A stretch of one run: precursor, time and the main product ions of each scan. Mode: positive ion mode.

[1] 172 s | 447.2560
- MAJOR [> 20 %]: 447.2546 430.3323
- MINOR [≤ 20 %]: 431.3370 445.2458 273.1650 133.0858 177.1144 445.2066 428.3163 121.1037 277.0037 156.1004 444.7483 285.1832

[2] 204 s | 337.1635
- MAJOR [> 20 %]: 337.1656
- MINOR [≤ 20 %]: 277.1369 116.0642 105.0475 89.0610 171.0164 224.0885 139.0047 105.0670 150.9635 147.0776 267.0975 335.1655 152.9833

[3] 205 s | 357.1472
- MAJOR [> 20 %]: 357.1457
- MINOR [≤ 20 %]: 332.1939 259.0999 314.1858 315.1820 234.1600 353.1402 269.0042 97.1006 81.0728 175.0266 279.1665 297.2110 315.0097

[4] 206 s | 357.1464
- MAJOR [> 20 %]: 357.1450
- MINOR [≤ 20 %]: 332.1981 237.1810 91.0537 314.8013 92.0560 355.2140 133.1023 165.0924 315.1800 95.0818 194.0372 337.1918 314.1485

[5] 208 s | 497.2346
- MAJOR [> 20 %]: 497.2336 495.2568
- MINOR [≤ 20 %]: 435.2307 175.1478 437.2144 436.2395 375.2123 377.1942 95.0833 119.0839 133.0991 448.1472 494.2766 121.1001

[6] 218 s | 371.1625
- MAJOR [> 20 %]: 371.1617
- MINOR [≤ 20 %]: 123.0816 329.2072 346.2090 91.0533 328.1924 165.1254 161.0592 87.0447 273.2264 105.0714 249.1925 345.2157 138.1337

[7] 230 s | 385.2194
- MAJOR [> 20 %]: 385.2189
- MINOR [≤ 20 %]: 383.2759 232.0839 327.2066 362.2266 187.0529 145.1020 340.0257 187.1952 328.2129 311.1796 133.0810 151.1135 263.2826

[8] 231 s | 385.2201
- MAJOR [> 20 %]: 385.2202
- MINOR [≤ 20 %]: 360.2333 342.2185 221.1977 331.0745 145.1058 283.2701 343.0218 97.0979 371.2595 263.1654 186.0340

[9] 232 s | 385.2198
- MAJOR [> 20 %]: 385.2209
- MINOR [≤ 20 %]: 95.0832 342.2223 105.0701 109.0627 360.2236 145.1674 246.0722 187.0617 383.1310 228.9939 334.8633 264.8593 383.1611

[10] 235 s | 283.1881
- MAJOR [> 20 %]: 283.1851
- MINOR [≤ 20 %]: 205.2013 211.9017 195.1654 258.8800 91.0721

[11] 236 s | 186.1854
- MAJOR [> 20 %]: 186.1834 117.9804
- MINOR [≤ 20 %]: 161.9662 143.9556 116.9737 85.1027 179.9730

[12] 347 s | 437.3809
- MAJOR [> 20 %]: 437.3830
- MINOR [≤ 20 %]: 377.3483 435.4017 81.0860 317.3145 99.0071 378.3496 83.1064 375.3766 157.9268 85.1201 192.0167 423.7829 139.0835

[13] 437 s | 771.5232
- MAJOR [> 20 %]: 771.5236
- MINOR [≤ 20 %]: 545.3301 457.2788 227.1988 413.2499 546.3345 228.2016 255.2314 363.1666 458.2830 573.3531 769.5801 767.5471 229.2123

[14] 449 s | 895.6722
- MAJOR [> 20 %]: 227.2007 255.2316
- MINOR [≤ 20 %]: 256.2340 228.2039 283.2641 199.1714 219.1756 257.2393 387.3111 299.2617 284.2651 359.2756 229.2049 200.1734

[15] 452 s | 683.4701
- MAJOR [> 20 %]: 683.4707 457.2766
- MINOR [≤ 20 %]: 458.2800 311.2931 227.1983 680.5163 275.1028 312.2964 413.2467 255.2336 108.0891 681.5297 237.1248 370.2269

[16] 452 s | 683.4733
- MAJOR [> 20 %]: 683.4705 457.2751
- MINOR [≤ 20 %]: 275.1108 458.2826 227.2019 311.2929 413.2522 283.2666 117.0703 255.2301 369.2178 399.2721 681.4904 391.8909

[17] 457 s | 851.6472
- MAJOR [> 20 %]: 227.2002 255.2318 199.1687
- MINOR [≤ 20 %]: 283.2631 228.2030 256.2350 284.2673 200.1730 359.2802 271.2313 807.9940 109.0992 299.2545 848.5527

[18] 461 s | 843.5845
- MAJOR [> 20 %]: 843.5828
- MINOR [≤ 20 %]: 841.5872 840.6149 841.6163 839.6331 481.4639 95.0856 121.1010 255.2268 228.2067 117.0886 177.1654 176.1574 109.1055

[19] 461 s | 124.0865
- MAJOR [> 20 %]: 124.0855
- MINOR [≤ 20 %]: 84.0456

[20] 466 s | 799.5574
- MAJOR [> 20 %]: 799.5547
- MINOR [≤ 20 %]: 573.3649 545.3323 117.0910 255.2325 227.1979 175.1329 485.3126 256.2312 118.0958 363.1640 574.3675 546.3344 115.1106

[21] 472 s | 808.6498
- MAJOR [> 20 %]: 808.6542 227.1995 255.2311
- MINOR [≤ 20 %]: 311.2920 283.2577 805.5410 175.1318 256.2327 288.1627 113.0574 352.1768 284.2689 312.2963 806.5566

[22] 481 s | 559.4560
- MAJOR [> 20 %]: 227.2006 255.2341 124.0859
- MINOR [≤ 20 %]: 228.2018 283.2609 199.1684 171.1375 538.5115 116.1404 539.5420 172.1409 556.5208 557.5319 183.1773

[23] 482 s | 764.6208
- MAJOR [> 20 %]: 764.6261
- MINOR [≤ 20 %]: 227.2008 283.2624 255.2288 199.1678 761.5179 475.9620 309.2662 537.4044 80.0254 184.0739 344.2198 87.0457 701.5096

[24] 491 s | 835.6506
- MAJOR [> 20 %]: 255.2315 227.2002 283.2619
- MINOR [≤ 20 %]: 284.2652 256.2343 228.2036 832.7245 835.6604 229.2075 833.7212 285.2684 133.0854 415.3388 257.2358

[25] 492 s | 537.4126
- MAJOR [> 20 %]: 537.4104 282.2786
- MINOR [≤ 20 %]: 281.2941 299.3039 236.2382 283.2845 255.2323 300.3204 254.2477 311.2922 85.1045 109.1036 97.0716 381.3137

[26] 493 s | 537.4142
- MAJOR [> 20 %]: 537.4125 282.2787
- MINOR [≤ 20 %]: 283.2807 299.3073 518.4968 281.2923 300.3064 252.2677 236.2317 349.0888 283.0353 137.1337 241.2062 198.9030

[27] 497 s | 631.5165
- MAJOR [> 20 %]: 227.2004 255.2315 256.2364
- MINOR [≤ 20 %]: 228.2044 262.1006 283.2636 199.1766 85.1021 83.0882 109.1013 284.2671 257.2515 628.9189 229.1995

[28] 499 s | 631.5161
- MAJOR [> 20 %]: 255.2323 227.2005
- MINOR [≤ 20 %]: 228.2049 256.2342 283.2630 199.1697 95.0850 629.9267 229.2023 81.0693 284.2666 85.1006 629.4208

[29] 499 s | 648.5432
- MAJOR [> 20 %]: 227.2003 255.2319
- MINOR [≤ 20 %]: 228.2040 648.5414 256.2352 199.1695 453.3190 425.2885 283.2632 284.2669 644.9586 631.5139 646.4255 645.9339

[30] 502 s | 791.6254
- MAJOR [> 20 %]: 283.2632 227.2005 255.2317
- MINOR [≤ 20 %]: 284.2663 228.2041 311.2948 256.2370 199.1695 312.2981 285.2689

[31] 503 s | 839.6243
- MAJOR [> 20 %]: 839.6242
- MINOR [≤ 20 %]: 836.6794 837.6859 227.2026 835.6746 310.2845 228.2018 309.2809 311.2946 255.2332 283.2615 557.3712 836.5601 229.2052

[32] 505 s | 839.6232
- MAJOR [> 20 %]: 839.6245
- MINOR [≤ 20 %]: 835.6680 836.6750 310.2759 227.2023 228.2044 309.2765 837.7036 836.6007 283.2724 753.1667 218.1417 725.8441 486.3997

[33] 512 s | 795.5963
- MAJOR [> 20 %]: 795.5963
- MINOR [≤ 20 %]: 792.6515 227.1991 793.6677 309.2806 791.6392 310.2803 228.2040 793.5883

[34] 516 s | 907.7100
- MAJOR [> 20 %]: 227.2005 311.2940 255.2305 283.2621 312.2973
- MINOR [≤ 20 %]: 228.2041 284.2646 256.2352 313.3017 95.0868 443.3742 85.1016 355.3216 119.0853

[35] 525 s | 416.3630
- MAJOR [> 20 %]: 416.3630 151.0750
- MINOR [≤ 20 %]: 191.1060 205.1211 177.0908 152.0787 150.0692 123.0783 163.0757 414.3749 95.0861 122.0706 219.1347 201.1253

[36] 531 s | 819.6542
- MAJOR [> 20 %]: 227.1998 311.2932 283.2627 255.2311
- MINOR [≤ 20 %]: 284.2661 312.2973 256.2352 228.2044 313.3056 175.1320 229.2091 817.6433 359.2824 327.2888

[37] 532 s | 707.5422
- MAJOR [> 20 %]: 707.5396
- MINOR [≤ 20 %]: 705.5431 704.5445 462.2775 188.1054 704.5942 227.1986 705.8859 286.1407 117.0873 276.1741 81.0652 234.0845 507.3737

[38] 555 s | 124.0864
- MAJOR [> 20 %]: 124.0875
- MINOR [≤ 20 %]: 84.0450

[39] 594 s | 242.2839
- MAJOR [> 20 %]: 242.2836 113.1327

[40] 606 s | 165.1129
- MAJOR [> 20 %]: 165.1154 107.0620
- MINOR [≤ 20 %]: 148.0851 124.0830 125.0843 138.0934 114.8552 137.0779

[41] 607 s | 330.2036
- MAJOR [> 20 %]: 207.1227 124.0873 165.1157 166.0964
- MINOR [≤ 20 %]: 208.1013 308.8988 148.0924 263.8864 230.1412 85.0641 172.0846 278.1454 291.1557 272.1504

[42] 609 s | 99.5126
- MAJOR [> 20 %]: 97.0105 88.0041 89.0018 98.0073
- MINOR [≤ 20 %]: 87.0045 78.9994 94.9417

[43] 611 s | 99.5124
- MAJOR [> 20 %]: 97.0099
- MINOR [≤ 20 %]: 88.0053 94.9747 98.0051 87.0046 75.9440 90.9481 96.0092 74.9359 96.0363 74.9017

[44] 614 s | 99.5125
- MAJOR [> 20 %]: 96.0088 97.0101 87.0054 88.0051
- MINOR [≤ 20 %]: 98.0057 88.0256 90.9471 97.8684 82.9942 96.8685 88.9519

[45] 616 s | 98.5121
- MAJOR [> 20 %]: 87.0045 96.0087
- MINOR [≤ 20 %]: 97.0084 95.0097 77.9988 87.0621 74.9518 88.0079

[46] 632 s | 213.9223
- MAJOR [> 20 %]: 213.9228 203.9404 169.9342
- MINOR [≤ 20 %]: 206.9377 182.9387 196.8861 84.9596 183.9131 89.0583 167.9170 178.9172 167.9708 125.9828 146.9778

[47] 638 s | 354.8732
- MAJOR [> 20 %]: 331.8561 303.8557
- MINOR [≤ 20 %]: 313.8500 223.8506 332.8554 291.8581 330.8556 329.8627 240.8484 276.8734 345.3723 247.8274 179.9902 271.8399

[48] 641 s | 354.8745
- MAJOR [> 20 %]: 331.8571 291.8621 330.8504 333.8595 329.8604 251.8472 258.8633 269.8596 318.8665 334.3855 241.8586 343.8555
- MINOR [≤ 20 %]: 250.8492 229.8488

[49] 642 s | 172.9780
- MAJOR [> 20 %]: 148.9755 150.0143
- MINOR [≤ 20 %]: 89.9413 132.0041 150.9727 172.9796 130.9606 126.9709 90.9441 126.9968 122.0201 127.9797 149.9765 155.9716

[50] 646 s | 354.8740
- MAJOR [> 20 %]: 331.8576 269.8583 276.8728 303.8637 213.8925 330.8520 329.8663 292.8650 339.8633
- MINOR [≤ 20 %]: 224.8623 270.0895 333.8527 205.8412 321.8471

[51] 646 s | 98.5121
- MAJOR [> 20 %]: 87.0032 96.0074
- MINOR [≤ 20 %]: 82.0014 78.0014 95.0060 74.9548 91.1012 88.9518 90.0067 96.0882

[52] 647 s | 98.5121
- MAJOR [> 20 %]: 87.0049 96.0105 90.9482
- MINOR [≤ 20 %]: 74.9547 95.9832

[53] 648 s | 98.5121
- MAJOR [> 20 %]: 96.0095 87.0049
- MINOR [≤ 20 %]: 95.0134 86.0070

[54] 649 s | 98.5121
- MAJOR [> 20 %]: 87.0036 96.0094 90.9485 86.0078
- MINOR [≤ 20 %]: 95.0093 74.9524

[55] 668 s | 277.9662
- MAJOR [> 20 %]: 213.9218 169.9315 203.9383 168.9260 204.9454 231.9336 133.9120 254.9435 183.9145
- MINOR [≤ 20 %]: 201.9219 185.9263 215.9003 167.9382 149.9089

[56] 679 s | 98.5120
- MAJOR [> 20 %]: 87.0055 96.0093 95.0126
- MINOR [≤ 20 %]: 82.9966

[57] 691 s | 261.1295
- MAJOR [> 20 %]: 261.1281
- MINOR [≤ 20 %]: 180.9782 77.0059 214.9287 255.9103 254.9500 259.2852

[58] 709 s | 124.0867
- MAJOR [> 20 %]: 124.0861
- MINOR [≤ 20 %]: 84.0553

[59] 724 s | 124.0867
- MAJOR [> 20 %]: 124.0877
- MINOR [≤ 20 %]: 80.0499

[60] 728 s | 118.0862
- MAJOR [> 20 %]: 118.0872
- MINOR [≤ 20 %]: 117.9593

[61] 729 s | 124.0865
- MAJOR [> 20 %]: 124.0871 83.0591

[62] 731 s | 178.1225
- MAJOR [> 20 %]: 178.1238 119.0463

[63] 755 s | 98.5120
- MAJOR [> 20 %]: 96.0096 87.0051
- MINOR [≤ 20 %]: 90.9488 95.0100 86.0047 89.9400 97.0105

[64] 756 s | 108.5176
- MAJOR [> 20 %]: 96.0094 87.0040
- MINOR [≤ 20 %]: 105.0138 95.0120 106.0144 86.0061 97.0104 98.0107 78.0008 85.0105 94.0123 91.9481 101.9399

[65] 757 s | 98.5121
- MAJOR [> 20 %]: 96.0109 87.0038 97.0102
- MINOR [≤ 20 %]: 90.9483 88.0053 86.0069 95.0121

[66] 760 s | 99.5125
- MAJOR [> 20 %]: 97.0102 96.0089 87.0044
- MINOR [≤ 20 %]: 88.0046 89.0053 98.0114 77.9967 86.9760 92.9466 90.9457

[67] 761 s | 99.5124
- MAJOR [> 20 %]: 97.0098 96.0094 87.0042 88.0062
- MINOR [≤ 20 %]: 98.0060 90.9500 79.0176 89.0014 92.9435 97.8662

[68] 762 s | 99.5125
- MAJOR [> 20 %]: 97.0098 96.0096 87.0038 88.0068
- MINOR [≤ 20 %]: 88.0275 98.0060 89.0052 90.9452 74.9364

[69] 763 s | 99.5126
- MAJOR [> 20 %]: 87.0038 96.0104 97.0098 98.0064
- MINOR [≤ 20 %]: 89.0012 97.0265

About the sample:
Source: Homo sapiens
Acquired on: maXis
Preparation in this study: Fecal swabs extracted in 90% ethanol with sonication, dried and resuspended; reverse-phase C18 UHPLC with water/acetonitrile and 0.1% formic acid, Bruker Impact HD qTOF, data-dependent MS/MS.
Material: feces (swab extract)
Extract: 90% ethanol
Dataset: AMG 500 09202016
